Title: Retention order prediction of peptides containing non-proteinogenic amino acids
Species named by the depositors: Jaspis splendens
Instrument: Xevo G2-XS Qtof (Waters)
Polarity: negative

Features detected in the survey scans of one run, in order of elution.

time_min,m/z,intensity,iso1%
7.89,199.802,5.2e2,-
7.89,116.937,4.1e2,-
7.90,100.935,3.5e2,-
7.90,215.167,4.0e2,-
7.92,116.935,2.8e2,-
7.92,215.165,3.7e2,-
7.93,199.806,5.0e2,-
7.93,169.161,2.5e2,-
7.94,91.003,3.1e2,-
7.95,339.200,2.6e2,-
7.95,215.164,3.2e2,-
7.95,325.186,3.0e2,-
7.97,309.175,5.1e2,-
7.97,695.241,2.6e2,-
7.97,100.933,3.5e2,-
7.97,693.241,2.9e2,-
7.98,117.936,3.4e2,-
8.00,309.167,4.0e2,-
8.00,309.171,2.5e2,-
8.01,178.842,2.4e2,-
8.02,215.165,2.8e2,-
8.03,195.814,6.3e2,-
8.04,100.936,3.0e2,-
8.04,195.807,6.1e2,-
8.04,229.187,2.8e2,-
8.04,100.932,3.3e2,-
8.05,199.801,3.8e2,-
8.05,325.184,2.7e2,-
8.06,279.169,2.4e2,-
8.07,339.204,2.4e2,-
8.07,199.806,5.2e2,-
8.08,279.158,5.1e2,-
8.08,693.230,2.7e2,-
8.10,215.165,3.5e2,-
8.10,229.177,2.4e2,-
8.11,195.814,5.9e2,-
8.11,199.809,4.8e2,-
8.11,169.163,3.3e2,-
8.11,116.935,3.7e2,-
8.12,117.926,2.6e2,-
